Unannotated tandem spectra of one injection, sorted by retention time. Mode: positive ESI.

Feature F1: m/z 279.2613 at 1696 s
243.085, 26 | 241.930, 37 | 233.179, 18 | 223.119, 46 | 222.242, 40 | 219.126, 1000 | 205.110, 473 | 201.116, 178 | 191.118, 37 | 176.961, 17 | 149.122, 679

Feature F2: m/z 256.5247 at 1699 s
239.214, 1000 | 227.834, 23 | 210.179, 39 | 186.230, 214 | 158.196, 184 | 157.147, 14 | 130.174, 59 | 121.117, 36 | 86.086, 46

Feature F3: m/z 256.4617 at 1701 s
239.230, 1000 | 200.211, 82 | 172.221, 407 | 144.148, 100 | 85.117, 306

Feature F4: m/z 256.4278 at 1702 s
239.222, 1000 | 228.264, 345 | 212.242, 71 | 200.242, 392 | 193.211, 82 | 186.235, 311 | 158.173, 194 | 144.167, 173 | 139.176, 19 | 128.111, 14 | 88.027, 134

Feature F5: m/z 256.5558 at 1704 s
239.244, 1000 | 214.269, 95 | 184.179, 14 | 130.170, 218 | 114.148, 11 | 93.118, 44

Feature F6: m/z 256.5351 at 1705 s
239.280, 608 | 238.999, 692 | 214.258, 452 | 196.147, 147 | 186.176, 1000 | 172.210, 503 | 167.210, 265 | 144.130, 539 | 97.086, 191

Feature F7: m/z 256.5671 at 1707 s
239.199, 1000 | 237.210, 83 | 214.184, 261 | 200.256, 222 | 186.058, 177 | 137.174, 14

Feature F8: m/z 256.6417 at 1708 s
239.218, 1000 | 212.211, 61 | 186.206, 98 | 172.242, 242 | 163.273, 111 | 135.242, 74 | 121.240, 260 | 116.534, 37 | 116.252, 92 | 114.203, 97 | 102.246, 340 | 88.195, 596 | 85.229, 97 | 83.197, 85 | 81.273, 51 | 74.265, 40

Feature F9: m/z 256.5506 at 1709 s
240.207, 40 | 239.234, 1000 | 229.930, 240 | 177.207, 34 | 130.133, 451

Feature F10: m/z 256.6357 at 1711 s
240.211, 71 | 239.191, 1000 | 228.023, 24 | 200.185, 173 | 190.960, 21 | 163.179, 79 | 114.117, 39

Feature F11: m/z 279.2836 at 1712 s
261.149, 30 | 225.179, 25 | 219.112, 1000 | 210.960, 12 | 205.122, 285 | 201.160, 150 | 194.055, 41 | 190.804, 29 | 149.108, 525 | 147.086, 21

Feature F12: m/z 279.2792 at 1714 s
273.929, 37 | 261.305, 32 | 260.042, 75 | 243.167, 37 | 232.867, 22 | 223.179, 15 | 219.132, 1000 | 205.125, 175 | 201.028, 239 | 196.211, 22 | 191.237, 60 | 167.086, 42 | 149.120, 781

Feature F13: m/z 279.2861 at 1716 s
273.929, 18 | 260.274, 19 | 251.023, 43 | 219.134, 1000 | 210.928, 11 | 205.226, 36 | 205.115, 225 | 201.112, 87 | 149.094, 367

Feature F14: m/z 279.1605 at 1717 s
252.108, 65 | 236.930, 38 | 223.255, 54 | 221.013, 40 | 219.097, 1000 | 205.173, 107 | 204.899, 49 | 201.144, 128 | 194.032, 108 | 167.148, 29 | 149.126, 434

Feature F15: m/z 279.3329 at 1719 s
238.023, 23 | 223.251, 19 | 223.023, 22 | 222.156, 66 | 219.102, 1000 | 205.093, 245 | 201.140, 164 | 199.179, 12 | 189.086, 21 | 187.117, 34 | 171.179, 19 | 167.140, 20 | 149.091, 436

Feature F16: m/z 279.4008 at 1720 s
263.210, 22 | 238.054, 13 | 232.929, 21 | 223.273, 31 | 219.107, 1000 | 205.229, 116 | 204.898, 122 | 201.190, 87 | 149.071, 351

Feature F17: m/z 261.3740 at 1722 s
243.182, 686 | 242.899, 193 | 233.023, 162 | 229.210, 53 | 228.083, 17 | 225.086, 191 | 219.991, 40 | 215.200, 1000 | 205.086, 186 | 201.136, 182 | 199.081, 163 | 187.179, 49 | 181.117, 57 | 179.147, 26 | 173.182, 78 | 153.180, 54

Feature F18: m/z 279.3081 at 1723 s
243.211, 59 | 235.149, 11 | 223.272, 16 | 219.135, 1000 | 205.184, 222 | 204.917, 220 | 201.127, 220 | 197.148, 61 | 193.023, 54 | 167.116, 16 | 159.148, 41 | 149.126, 739 | 81.117, 41

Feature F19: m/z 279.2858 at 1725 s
262.210, 17 | 261.242, 29 | 243.242, 64 | 242.085, 31 | 236.242, 39 | 223.147, 12 | 220.992, 41 | 219.176, 1000 | 205.128, 269 | 204.055, 31 | 201.170, 97 | 193.949, 57 | 189.992, 21 | 189.242, 23 | 175.148, 18 | 149.116, 521 | 107.148, 13

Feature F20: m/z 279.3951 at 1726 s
261.992, 13 | 261.133, 10 | 223.150, 47 | 219.098, 1000 | 217.148, 39 | 205.111, 156 | 204.243, 34 | 201.055, 341 | 166.148, 44 | 149.142, 338

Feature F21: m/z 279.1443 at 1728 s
261.054, 11 | 256.054, 15 | 238.052, 27 | 219.154, 1000 | 217.180, 53 | 215.180, 13 | 205.133, 120 | 201.132, 167 | 175.210, 11 | 167.148, 12 | 166.211, 14 | 149.136, 263 | 81.075, 17

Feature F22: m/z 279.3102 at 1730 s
261.235, 48 | 223.023, 34 | 219.124, 1000 | 205.223, 94 | 205.028, 180 | 201.114, 112 | 191.086, 36 | 166.131, 40 | 149.092, 282

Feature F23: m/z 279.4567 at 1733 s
251.086, 26 | 237.930, 40 | 219.133, 1000 | 205.229, 96 | 205.032, 147 | 201.067, 290 | 191.055, 13 | 165.085, 12 | 149.078, 226

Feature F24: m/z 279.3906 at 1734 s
251.211, 27 | 233.273, 11 | 220.050, 28 | 219.144, 1000 | 210.023, 19 | 205.149, 171 | 201.114, 242 | 194.052, 41 | 190.180, 37 | 164.961, 21 | 149.133, 453

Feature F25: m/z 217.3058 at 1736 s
198.301, 235 | 189.304, 916 | 176.209, 1000

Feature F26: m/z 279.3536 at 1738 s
268.180, 31 | 261.134, 50 | 233.198, 36 | 223.180, 40 | 219.125, 1000 | 205.137, 113 | 201.043, 116 | 194.055, 13 | 189.085, 24 | 173.179, 24 | 149.153, 748 | 145.086, 32

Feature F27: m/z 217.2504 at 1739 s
206.023, 264 | 199.961, 1000 | 194.055, 374 | 189.117, 426 | 175.961, 134 | 157.961, 178 | 145.180, 377

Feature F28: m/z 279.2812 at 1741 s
243.151, 27 | 236.179, 20 | 220.023, 31 | 219.106, 1000 | 210.929, 17 | 205.110, 164 | 204.815, 38 | 201.124, 153 | 191.242, 53 | 187.242, 20 | 167.055, 24 | 149.109, 340

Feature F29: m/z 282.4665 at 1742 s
266.241, 12 | 265.306, 1000 | 264.300, 66 | 191.241, 158 | 181.198, 35 | 165.205, 86 | 153.155, 47 | 142.179, 21 | 139.137, 78 | 114.139, 74 | 93.117, 35

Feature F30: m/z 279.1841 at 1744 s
219.123, 1000 | 205.122, 244 | 201.131, 214 | 193.991, 12 | 149.121, 682

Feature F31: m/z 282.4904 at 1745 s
247.310, 1000 | 226.249, 35 | 205.153, 14 | 198.117, 44 | 195.150, 27 | 191.199, 96 | 181.193, 40 | 165.214, 35 | 149.177, 182 | 128.149, 18

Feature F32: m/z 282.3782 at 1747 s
265.328, 1000 | 246.117, 10 | 219.164, 23 | 209.242, 21 | 195.226, 37 | 163.208, 142

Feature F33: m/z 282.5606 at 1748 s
266.238, 38 | 265.800, 14 | 265.328, 1000 | 240.273, 12 | 226.219, 32 | 221.273, 12 | 191.236, 111 | 184.152, 11 | 181.207, 52 | 179.211, 33 | 169.163, 17 | 151.056, 15 | 136.179, 50 | 84.961, 51

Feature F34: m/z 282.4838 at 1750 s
248.272, 196 | 224.241, 134 | 221.242, 126 | 219.242, 91 | 212.268, 193 | 195.236, 134 | 177.215, 904 | 168.180, 137 | 163.210, 1000 | 155.137, 93 | 125.164, 244

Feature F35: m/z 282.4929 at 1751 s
240.298, 14 | 198.224, 113 | 178.117, 31 | 177.225, 1000 | 175.147, 54 | 151.176, 380 | 142.992, 187 | 137.027, 74 | 135.118, 315 | 125.086, 166 | 113.147, 36 | 81.117, 69

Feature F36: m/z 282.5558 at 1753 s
265.310, 1000 | 222.761, 34 | 195.242, 14 | 181.207, 99 | 170.187, 72

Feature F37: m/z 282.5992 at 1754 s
266.247, 478 | 248.304, 959 | 227.273, 1000 | 226.279, 605 | 193.210, 281 | 177.157, 912 | 164.901, 862 | 156.187, 542 | 121.156, 996 | 110.999, 753

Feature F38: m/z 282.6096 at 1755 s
266.310, 1000 | 264.274, 271 | 240.273, 83 | 223.179, 274 | 222.241, 32 | 212.268, 875 | 209.055, 268 | 197.211, 250 | 193.211, 599 | 181.148, 420 | 175.179, 167 | 156.184, 653 | 155.185, 728 | 150.961, 423

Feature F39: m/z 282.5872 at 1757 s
266.305, 327 | 223.148, 405 | 212.111, 51 | 191.218, 695 | 184.211, 574 | 156.022, 118 | 139.179, 378 | 137.150, 587 | 121.143, 388 | 97.098, 1000

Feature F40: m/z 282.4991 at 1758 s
240.242, 903 | 223.242, 436 | 212.202, 1000 | 205.242, 626 | 167.210, 360 | 128.054, 377 | 91.115, 272

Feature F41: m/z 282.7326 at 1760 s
266.251, 92 | 265.324, 1000 | 248.304, 53 | 209.242, 59 | 205.086, 30 | 195.241, 34 | 193.148, 63 | 170.180, 51 | 165.120, 204 | 150.179, 37 | 142.150, 96

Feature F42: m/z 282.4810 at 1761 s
205.242, 361 | 192.233, 323 | 191.211, 835 | 177.164, 1000 | 165.147, 348 | 149.173, 723 | 142.085, 598 | 86.111, 80

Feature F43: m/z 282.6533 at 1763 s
266.304, 105 | 265.325, 1000 | 248.272, 77 | 212.169, 58 | 209.147, 18 | 198.230, 119 | 191.226, 23 | 165.147, 51 | 149.191, 239 | 142.117, 15 | 125.149, 22

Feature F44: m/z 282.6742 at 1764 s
226.023, 1000 | 219.211, 397 | 198.211, 221 | 197.118, 632 | 195.179, 236 | 181.196, 406 | 155.054, 138 | 153.117, 320 | 138.834, 135 | 128.055, 656

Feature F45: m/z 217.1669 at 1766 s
176.053, 161 | 175.086, 1000 | 69.272, 259

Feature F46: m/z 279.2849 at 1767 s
261.310, 96 | 252.836, 24 | 243.179, 59 | 235.242, 63 | 222.210, 24 | 219.961, 18 | 219.137, 1000 | 205.106, 249 | 201.132, 214 | 191.152, 34 | 185.148, 36 | 170.992, 33 | 161.117, 36 | 149.128, 556

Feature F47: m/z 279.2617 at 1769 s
243.836, 51 | 242.303, 13 | 223.196, 42 | 222.242, 41 | 219.130, 1000 | 207.085, 21 | 205.188, 86 | 204.916, 55 | 204.148, 18 | 201.141, 125 | 191.086, 33 | 149.092, 430

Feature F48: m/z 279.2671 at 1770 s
255.992, 51 | 238.023, 42 | 237.180, 49 | 223.179, 82 | 220.273, 64 | 219.074, 1000 | 205.190, 131 | 201.174, 334 | 169.148, 22 | 149.124, 565

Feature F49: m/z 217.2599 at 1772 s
188.241, 1000 | 175.958, 344 | 175.054, 377 | 159.049, 137

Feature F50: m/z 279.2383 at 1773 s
251.086, 29 | 223.087, 104 | 222.775, 27 | 219.131, 1000 | 211.044, 64 | 205.193, 166 | 204.881, 101 | 201.190, 102 | 191.211, 21 | 171.116, 29 | 149.088, 395

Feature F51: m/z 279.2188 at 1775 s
262.086, 26 | 261.011, 61 | 260.304, 27 | 238.075, 35 | 237.148, 139 | 233.147, 12 | 225.242, 75 | 220.960, 17 | 219.106, 1000 | 205.141, 222 | 201.119, 189 | 194.085, 37 | 191.179, 27 | 149.164, 393 | 132.148, 34

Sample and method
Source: Chlosyne lacinia
Study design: Plant-insect interaction between Tithonia diversifolia and the butterfly Chlosyne lacinia was profiled by untargeted LC-MS/MS. Extracts of plant leaves and of insect feces, larvae, pupae, butterflies and eggs were compared to follow how plant metabolites are processed.
Sample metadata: extract: methanol:water 7:3; method: positive mode, ion trap
Data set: C.lacinia e T. diversifolia
Accession: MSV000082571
